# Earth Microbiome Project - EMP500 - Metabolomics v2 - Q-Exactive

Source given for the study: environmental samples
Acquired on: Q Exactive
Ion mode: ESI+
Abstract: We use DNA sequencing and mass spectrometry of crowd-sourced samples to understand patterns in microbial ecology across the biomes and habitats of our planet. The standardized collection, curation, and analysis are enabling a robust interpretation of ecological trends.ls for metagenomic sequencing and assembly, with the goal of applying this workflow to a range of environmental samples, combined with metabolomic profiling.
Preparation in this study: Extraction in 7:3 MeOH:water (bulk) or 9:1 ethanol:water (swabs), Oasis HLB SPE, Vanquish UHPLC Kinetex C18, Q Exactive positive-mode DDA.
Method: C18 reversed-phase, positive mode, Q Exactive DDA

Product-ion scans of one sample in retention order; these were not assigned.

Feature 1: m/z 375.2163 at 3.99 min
70.0654   55%
72.0810   43%
79.0545   54%
81.0700   65%
91.0543   56%
93.0699   64%
97.0648   55%
105.0699   49%
107.0492   45%
109.0649   60%
119.0855   51%
129.0699   46%
131.0856   62%
143.0857   43%
147.0805   45%
161.0961   45%
357.2066   57%
375.2162   100%

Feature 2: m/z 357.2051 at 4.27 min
79.0544   38%
81.0700   43%
91.0542   37%
93.0699   37%
105.0699   38%
107.0491   36%
109.0647   43%
117.0699   40%
119.0855   36%
129.0697   38%
131.0856   41%
143.0854   33%
145.1010   29%
147.0804   31%
157.1012   30%
169.1009   27%
339.1956   49%
357.2055   100%

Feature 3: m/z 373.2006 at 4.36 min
67.0546   42%
79.0544   62%
81.0699   61%
91.0540   35%
93.0698   50%
105.0699   65%
107.0490   44%
109.0649   63%
117.0699   48%
119.0857   39%
121.0651   41%
129.0699   46%
131.0853   38%
145.1008   41%
147.0805   46%
159.0802   36%
355.1899   51%
373.1978   100%

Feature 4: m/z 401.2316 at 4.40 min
79.0543   43%
81.0700   56%
91.0543   36%
93.0700   43%
101.0233   35%
105.0699   42%
107.0492   48%
107.0856   34%
109.0649   52%
117.0699   35%
121.0647   39%
129.0696   39%
131.0856   35%
135.0806   34%
143.0856   41%
147.0804   31%
337.1796   33%
401.2317   100%

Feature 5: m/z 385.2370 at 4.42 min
79.0545   46%
81.0700   62%
91.0541   50%
93.0699   61%
105.0699   53%
107.0491   48%
109.0648   74%
117.0698   48%
119.0854   46%
129.0698   47%
131.0853   52%
135.0806   43%
145.1010   45%
147.0802   47%
169.1010   44%
321.1855   45%
339.1955   54%
385.2397   100%

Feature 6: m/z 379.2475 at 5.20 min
67.0545   21%
79.0544   20%
81.0700   31%
84.0810   23%
91.0543   19%
93.0699   27%
95.0855   19%
105.0698   25%
107.0492   18%
109.0647   22%
119.0855   23%
121.0646   20%
131.0856   22%
145.1011   19%
157.1013   21%
297.1839   20%
343.2268   20%
379.2453   100%

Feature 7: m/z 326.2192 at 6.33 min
81.0700   16%
91.0542   13%
93.0699   17%
95.0855   16%
107.0855   13%
117.0697   14%
119.0856   12%
121.1012   11%
129.0698   12%
131.0856   14%
133.1010   14%
143.0856   14%
157.1013   12%
159.1168   13%
171.1168   15%
266.1982   13%
308.2091   17%
326.2194   100%

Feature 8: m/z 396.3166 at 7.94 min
53.9165   1%
55.0547   1%
70.9324   1%
81.0700   1%
84.0890   1%
86.0964   2%
95.0855   2%
105.0694   1%
132.1018   2%
176.8400   2%
199.9894   1%
240.1744   2%
242.7471   1%
270.0549   1%
332.2678   3%
350.2780   3%
378.3076   4%
396.3163   100%

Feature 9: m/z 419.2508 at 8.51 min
67.0545   4%
69.0701   12%
83.0858   11%
93.0698   5%
97.1009   5%
98.0881   4%
104.9680   7%
122.9784   10%
125.0596   5%
153.0546   14%
297.1391   5%
358.3981   6%
373.2074   11%
392.7791   5%
401.2924   7%
419.2494   100%

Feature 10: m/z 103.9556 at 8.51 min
58.0656   21%
60.0812   56%
62.9295   100%

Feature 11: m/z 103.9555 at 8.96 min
58.0656   18%
60.0812   55%
62.9295   100%

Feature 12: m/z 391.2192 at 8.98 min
53.0272   5%
57.0705   7%
67.0547   6%
69.0700   6%
83.0855   9%
97.1011   7%
104.9680   9%
125.0596   15%
135.0413   12%
149.0237   7%
174.8889   7%
221.1151   13%
319.7582   7%
345.1785   7%
360.2517   7%
373.2084   10%
391.2187   100%

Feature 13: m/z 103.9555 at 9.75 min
58.0655   12%
60.0812   56%
62.9294   100%

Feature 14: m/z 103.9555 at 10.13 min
58.0657   5%
60.0812   29%
62.9295   100%

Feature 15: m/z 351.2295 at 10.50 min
95.0851   35%
151.1116   75%
152.1154   100%
153.1171   48%
155.1958   27%
284.9925   30%
339.0912   29%
351.2317   57%

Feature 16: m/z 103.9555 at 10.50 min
58.0654   8%
60.0812   39%
62.9294   100%

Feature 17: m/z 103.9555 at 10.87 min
60.0812   9%
62.9294   100%

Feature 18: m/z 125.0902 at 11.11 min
61.9877   6%
67.0004   5%
67.0085   7%
84.0638   6%
125.0906   100%

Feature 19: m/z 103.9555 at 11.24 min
60.0812   15%
62.9294   100%

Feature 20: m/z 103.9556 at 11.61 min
60.0813   14%
62.9295   100%

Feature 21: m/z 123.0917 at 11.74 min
71.9814   1%
72.9375   1%
82.0653   2%
83.0605   3%
123.0916   100%

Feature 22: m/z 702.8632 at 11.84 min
90.9766   51%
158.9642   62%
226.9516   100%
294.9401   4%
362.9268   11%

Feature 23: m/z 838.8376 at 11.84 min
90.9765   28%
158.9642   48%
226.9515   100%
362.9265   21%
430.9135   10%
547.9775   4%

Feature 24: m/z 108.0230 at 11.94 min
67.9352   45%
68.9431   4%
70.9423   4%
85.0070   100%
86.0064   10%
94.0121   13%

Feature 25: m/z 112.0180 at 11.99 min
70.9421   100%
71.9405   7%
88.0043   6%
88.9524   58%
89.0020   60%
98.0073   31%
106.9629   15%

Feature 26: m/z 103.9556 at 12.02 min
60.9869   6%
62.9295   44%
78.9972   16%
97.0076   100%
99.0033   7%

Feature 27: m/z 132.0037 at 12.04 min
62.9295   53%
72.9374   99%
73.0287   6%
88.0043   32%
89.0021   15%
90.9033   49%
90.9477   58%
97.0091   21%
98.0072   9%
99.0033   52%
108.9138   6%
108.9583   14%
113.9637   61%
115.9639   6%
121.9662   43%
122.0193   100%

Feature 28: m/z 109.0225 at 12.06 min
67.9352   100%
68.9430   6%
72.9374   14%
77.0013   8%
77.9990   8%
85.9456   5%
86.0065   56%
87.0042   69%
90.9478   9%
95.0117   5%
96.0093   7%

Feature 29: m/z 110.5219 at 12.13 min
68.9354   4%
72.9374   6%
77.9989   12%
87.0041   100%
88.0042   8%
90.9477   5%
96.0093   7%
97.0095   4%

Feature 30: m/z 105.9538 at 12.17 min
60.9870   7%
64.9277   96%
78.9972   18%
97.0077   100%
99.0033   9%

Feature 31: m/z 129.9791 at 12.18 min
70.9421   9%
71.9296   5%
77.9990   10%
87.0042   100%
88.9526   13%
96.0094   10%
97.0077   26%
111.9685   7%
113.9637   31%
120.0239   6%
125.9610   7%

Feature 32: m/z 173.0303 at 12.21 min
90.9033   6%
99.0033   11%
122.0193   56%
131.0853   7%
131.9742   7%
132.0036   16%
149.9403   18%
150.0143   100%

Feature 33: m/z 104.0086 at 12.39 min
58.0656   10%
60.9869   5%
62.9295   8%
78.9972   15%
97.0077   100%
99.0033   6%
